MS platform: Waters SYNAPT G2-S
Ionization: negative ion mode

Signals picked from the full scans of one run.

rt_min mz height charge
4.38 152.0156 1.0e5 -
4.41 368.9693 3.8e5 1
4.41 363.1243 2.4e5 -
4.41 162.0219 1.3e5 -
4.41 383.0875 1.1e5 -
4.44 137.0601 2.5e5 -
4.44 325.1004 1.8e5 -
4.44 282.9884 1.8e5 -
4.44 228.9996 1.2e5 -
4.48 188.0335 5.0e5 -
4.48 283.9837 2.7e5 -
4.48 339.0719 1.3e5 -
4.48 164.0348 8.3e4 -
4.51 267.0893 3.5e5 -
4.51 323.0747 3.4e5 -
4.51 218.9976 3.1e5 -
4.51 234.9872 2.3e5 -
4.51 529.0104 2.0e5 -
4.51 310.9847 1.7e5 -
4.51 459.0951 1.3e5 -
4.51 197.0440 1.2e5 -
4.51 627.1658 8.8e4 -
4.54 349.0216 4.9e5 -
4.54 113.0237 4.2e5 -
4.54 274.0374 3.6e5 -
4.54 299.0701 3.0e5 -
4.54 220.0615 2.0e5 -
4.54 193.0328 1.9e5 -
4.54 224.0416 1.2e5 -
4.54 250.9654 9.1e4 -
4.59 148.0421 5.1e5 -
4.59 535.1376 4.9e5 -
4.59 413.0874 3.8e5 -
4.59 281.0983 3.6e5 -
4.59 362.9775 2.6e5 -
4.59 200.0937 2.5e5 -
4.59 131.0703 1.9e5 -
4.59 264.0531 1.7e5 -
4.59 124.0068 1.6e5 -
4.59 191.0191 1.6e5 -
4.59 226.9979 8.8e4 -
4.62 180.0414 2.6e5 -
4.62 643.1158 1.0e5 -
4.66 230.0233 5.4e5 -
4.66 497.0027 1.5e5 -
4.66 530.0591 1.1e5 -
4.66 325.0077 9.0e4 -
4.66 537.0709 7.8e4 -
4.66 305.0300 5.3e4 -
4.69 463.1447 4.8e5 -
4.69 451.0453 4.6e5 -
4.69 353.0762 3.6e5 -
4.69 129.0549 2.6e5 -
4.69 559.0524 1.8e5 -
4.69 367.1048 1.6e5 -
4.69 251.1359 1.6e5 -
4.69 550.1197 1.0e5 -
4.69 458.0905 8.9e4 -
4.73 285.1415 2.3e5 -
4.73 267.1320 1.9e5 -
4.73 347.9231 1.2e5 -
4.73 724.9667 1.2e5 -
4.73 575.0026 1.1e5 -
4.73 503.0615 6.6e4 -
4.76 228.0860 3.3e5 -
4.79 203.0006 5.2e5 -
4.79 582.0537 3.3e5 -
4.79 379.0306 2.7e5 -
4.79 272.9893 2.7e5 -
4.79 123.0442 2.0e5 -
4.79 325.0850 1.9e5 -
4.79 481.0339 1.3e5 -
4.79 600.0060 9.0e4 -
4.83 482.0145 4.9e5 -
4.83 326.9822 4.8e5 -
4.83 229.0143 4.1e5 -
4.83 322.0935 2.0e5 -
4.83 578.8969 1.9e5 -
4.83 255.9854 1.5e5 -
4.83 653.1354 6.3e4 -
4.86 214.1067 5.1e5 -
4.86 560.9200 2.3e5 -
4.86 497.9896 2.2e5 -
4.86 387.0503 1.6e5 -
4.89 431.0248 4.7e5 -
4.89 780.1467 3.3e5 -
4.89 119.0510 1.8e5 -
4.89 422.0509 1.6e5 -
4.89 187.0964 1.2e5 -
4.89 211.9371 1.0e5 -
4.89 686.9212 7.8e4 -
4.89 179.8812 7.3e4 -
4.89 461.0342 6.4e4 -
4.89 120.0455 6.3e4 -
4.89 176.0335 6.2e4 -
4.89 713.9209 6.2e4 -
4.94 291.9570 4.0e5 -
4.94 267.0529 3.5e5 -
4.94 334.9364 3.2e5 -
4.94 345.0467 3.2e5 -
